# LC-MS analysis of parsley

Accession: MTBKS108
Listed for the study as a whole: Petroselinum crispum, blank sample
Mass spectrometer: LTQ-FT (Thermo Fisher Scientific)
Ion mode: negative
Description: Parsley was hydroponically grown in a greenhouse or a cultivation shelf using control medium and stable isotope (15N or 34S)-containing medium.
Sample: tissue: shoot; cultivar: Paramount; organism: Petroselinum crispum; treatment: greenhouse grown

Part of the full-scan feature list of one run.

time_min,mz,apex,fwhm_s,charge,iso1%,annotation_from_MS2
9.76,500.9197,3.0e5,44,-,-,
9.76,386.9393,3.0e5,50,-,-,
9.76,502.9185,2.2e5,44,1,44,
9.84,501.9212,1.9e5,44,-,-,
9.91,272.9592,8.1e5,44,1,27,
9.98,402.9170,4.7e5,50,1,32,
9.98,288.9368,4.4e5,50,1,16,
9.98,516.8974,4.4e5,50,1,52,
9.98,532.8748,3.8e5,46,1,38,
9.98,418.8943,2.5e5,40,1,18,
10.06,548.8523,1.7e5,35,1,28,
10.85,716.6882,5.7e5,22,1,32,
10.85,632.7271,5.2e5,22,1,20,
10.85,800.6496,4.6e5,30,1,32,
10.85,548.7663,4.6e5,22,1,7,
10.85,380.8436,4.3e5,22,1,5,
10.85,464.8049,4.1e5,22,1,6,
10.85,296.8825,3.5e5,22,1,5,
10.85,884.6096,3.4e5,22,1,36,
10.85,968.5727,2.6e5,30,-,-,
10.85,970.5703,2.5e5,18,-,-,
10.85,1052.5309,1.7e5,30,-,-,
11.05,728.5996,1.7e5,16,-,-,
11.05,644.6387,1.6e5,16,-,-,
11.11,386.8001,1.7e5,22,-,-,
11.11,470.7610,1.6e5,22,-,-,
11.17,554.7221,2.0e5,22,-,-,
11.21,565.0477,2.7e5,13,-,-,
11.27,716.6876,4.8e5,30,1,28,
11.27,884.6110,3.2e5,38,1,23,
11.27,634.7258,2.7e5,30,-,-,
11.27,970.5658,1.6e5,24,-,-,
11.41,722.6505,2.7e5,13,1,29,
11.41,806.6125,2.4e5,13,-,-,
11.41,684.6976,2.1e5,10,-,-,
11.41,890.5740,2.0e5,13,-,-,
11.41,600.7374,2.0e5,12,-,-,
11.41,516.7758,2.0e5,12,-,-,
11.41,808.6144,2.0e5,10,-,-,
11.41,432.8148,1.6e5,12,-,-,
11.41,348.8537,1.6e5,10,-,-,
11.49,632.7269,5.5e5,30,-,-,
11.49,548.7661,5.5e5,33,1,8,
11.49,380.8435,5.2e5,33,1,6,
11.49,464.8047,4.8e5,33,1,7,
11.53,296.8824,4.8e5,33,1,5,
11.53,212.9211,2.0e5,36,-,-,
11.56,706.6601,2.4e5,18,-,-,
11.56,708.6559,2.3e5,10,-,-,
11.56,622.6984,2.2e5,10,-,-,
11.56,538.7367,2.1e5,10,-,-,
11.56,790.6221,2.0e5,10,-,-,
11.56,624.6961,1.9e5,12,-,-,
11.91,487.1775,6.0e5,16,-,-,
11.91,291.1310,4.9e5,13,-,-,
11.91,394.2306,4.6e5,13,-,-,
11.91,145.0619,2.2e5,16,-,-,
12.07,325.1252,2.0e5,17,-,-,
12.14,326.1090,4.8e5,17,-,-,
12.14,195.0511,3.0e5,26,1,7,
12.19,146.0459,2.0e5,17,-,-,
12.24,225.0616,2.6e5,33,1,8,
12.24,328.1247,1.8e5,16,1,13,
12.30,217.0484,2.1e5,22,-,-,
12.41,227.0772,5.2e5,19,1,8,
12.46,181.0718,5.9e5,22,1,8,
12.46,490.1759,1.6e5,33,-,-,
12.51,343.1243,6.8e5,13,1,13,
12.51,389.1299,4.4e5,13,1,15,
12.51,733.2593,2.0e5,13,-,-,
12.57,549.1664,1.4e6,13,1,21,
12.57,503.1612,6.1e5,13,1,19,
12.57,893.2960,3.4e5,13,-,-,
12.57,539.1391,3.0e5,15,1,23,
12.57,237.0617,2.9e5,21,1,8,
12.57,1053.3333,2.9e5,9,1,39,
12.57,650.2130,2.9e5,16,-,-,
12.57,581.1926,2.7e5,16,1,25,
12.57,551.1812,1.7e5,32,-,-,
12.62,679.2155,3.8e5,19,1,24,
12.62,165.0406,3.5e5,22,1,5,
12.62,601.1348,3.1e5,22,1,21,
12.67,1070.3224,1.7e6,11,1,41,
12.67,669.2090,1.4e6,16,1,26,
12.67,910.2868,6.5e5,13,1,34,
12.67,406.1203,5.7e5,20,1,17,
12.67,741.2287,5.5e5,17,1,32,
12.67,908.2715,5.2e5,16,1,34,
12.67,711.2206,3.5e5,21,1,29,
12.67,1171.2738,1.8e5,13,-,-,
12.72,566.1570,6.3e6,16,1,22,
12.72,667.1082,3.9e5,15,1,18,
12.72,509.1722,2.1e5,21,1,21,
12.76,507.1565,1.8e5,20,1,19,
12.76,639.1984,1.7e5,24,1,28,
12.83,376.1097,3.0e5,16,1,12,
12.98,374.0939,3.4e5,9,-,-,
13.02,716.2089,2.6e5,12,1,26,
13.02,616.2198,1.6e5,7,-,-,
13.02,609.1879,1.5e5,12,1,23,
13.06,746.2192,4.6e6,15,1,28,
13.06,781.1967,1.9e5,10,1,32,
13.06,819.2617,1.6e5,8,-,-,
13.10,1088.3337,7.0e5,13,1,42,
13.10,477.1460,4.6e5,17,1,18,
13.10,1430.4458,2.2e5,10,1,54,
13.19,404.1045,6.0e6,20,1,13,
13.27,729.2287,8.0e6,23,1,28,
13.27,387.1142,3.6e6,25,1,15,
13.27,341.1088,2.9e6,25,1,13,
13.27,683.2245,2.4e6,23,1,26,
13.27,1025.3391,7.8e5,23,1,39,
13.27,1367.4538,3.1e5,20,1,60,
13.31,1071.3438,1.1e6,23,1,41,
13.39,207.0512,1.7e5,20,-,-,
13.44,549.1667,9.6e5,23,1,21,
13.44,891.2812,5.5e5,13,1,32,
13.44,719.2009,2.4e5,33,-,-,
13.48,781.1942,2.6e5,35,1,28,
13.48,933.2914,1.9e5,15,-,-,
13.48,551.1816,1.9e5,15,-,-,
13.53,533.1711,9.0e6,21,1,22,
13.53,875.2855,2.0e6,18,1,34,
13.53,1217.3989,3.2e5,18,1,48,
13.58,695.2229,2.2e6,15,1,28,
13.58,1037.3374,7.1e5,15,1,43,
13.58,1199.3924,1.9e5,9,-,-,
13.64,191.0561,7.0e6,21,1,7,
13.68,383.1189,6.0e6,18,1,16,
13.73,763.1887,2.5e5,24,-,-,
13.73,605.1555,1.9e5,15,1,22,
13.73,421.0750,1.6e5,18,-,-,
13.73,665.2141,1.5e5,21,-,-,
13.83,521.1716,5.0e5,15,1,25,
13.83,179.0562,3.6e5,12,-,-,
13.83,371.1191,2.2e5,15,-,-,
13.88,415.1089,2.1e5,15,-,-,
13.93,551.1818,2.1e6,13,-,-,
13.93,893.2956,2.2e5,9,-,-,
13.99,209.0667,3.6e6,11,-,-,
13.99,713.2337,2.9e6,11,-,-,
13.99,603.1785,2.2e5,16,-,-,
14.05,605.1926,7.8e5,12,1,26,
14.05,619.1708,6.7e5,17,-,-,
14.05,175.0249,6.6e5,12,-,-,
14.05,679.1920,3.3e5,12,-,-,
14.12,337.0776,9.4e5,17,-,-,
14.12,306.0764,4.9e5,13,-,-,
14.12,611.1433,1.6e5,13,-,-,
14.61,203.0198,6.6e5,31,1,8,
14.66,545.1349,9.3e5,36,1,23,
14.66,407.0462,2.8e5,21,1,15,
14.66,445.0020,1.6e5,27,1,17,
14.66,787.1168,1.6e5,31,1,29,
14.78,887.2499,1.6e5,39,1,32,
15.19,475.1303,2.8e5,51,1,18,
15.69,533.1358,4.3e5,50,1,20,
15.79,191.0198,2.2e5,66,1,7,
20.66,605.1925,5.9e5,15,-,-,
20.66,337.0777,5.3e5,15,-,-,
20.66,306.0766,3.3e5,15,-,-,
20.66,619.1715,3.3e5,15,-,-,
21.15,191.0198,1.7e5,23,1,7,
23.68,611.1434,1.8e5,28,1,27,
25.76,685.1816,1.7e5,33,1,28,
25.96,647.2024,2.4e5,20,1,25,
26.28,536.1120,4.1e5,50,1,23,
26.28,661.1825,3.6e5,25,1,26,
27.32,536.1120,5.8e5,18,1,23,
27.32,295.1034,2.9e5,54,1,12,
28.10,409.1714,3.4e5,62,1,18,C17H29O11-
28.35,443.1224,1.1e6,44,1,21,
28.84,409.1714,3.6e5,47,1,18,
28.90,447.1504,4.7e5,16,1,21,
28.96,423.0599,1.7e5,45,-,-,
29.27,353.1453,1.5e5,21,1,15,
30.12,299.0773,3.0e5,40,1,14,
30.12,361.1138,1.9e5,20,1,16,
30.12,345.0827,1.5e5,40,1,15,
30.48,351.1297,1.8e5,36,1,16,
30.72,513.1827,2.1e5,30,1,23,
30.76,409.1715,1.6e6,19,1,19,
30.76,773.3441,5.7e5,15,1,39,
30.76,363.1662,3.1e5,23,1,18,
30.81,795.2912,5.3e5,16,1,37,
31.03,541.2137,1.8e5,24,1,25,
31.11,431.1195,1.4e6,32,1,20,
31.11,863.2441,5.3e5,29,1,39,
31.11,477.1250,4.9e5,34,1,23,
31.11,650.2297,4.8e5,22,1,29,
31.11,747.1969,1.8e5,18,-,-,
31.17,315.0722,1.7e5,21,1,14,
31.24,727.1927,3.1e5,35,1,31,
31.31,375.1662,2.6e5,17,1,19,
31.53,475.1453,9.6e5,33,1,21,
31.53,433.0987,4.6e5,42,1,19,
31.53,395.1921,2.1e5,23,1,19,
31.53,839.3174,2.0e5,18,1,39,
31.59,363.1661,1.6e5,23,1,17,
31.94,329.0878,2.6e5,29,1,15,
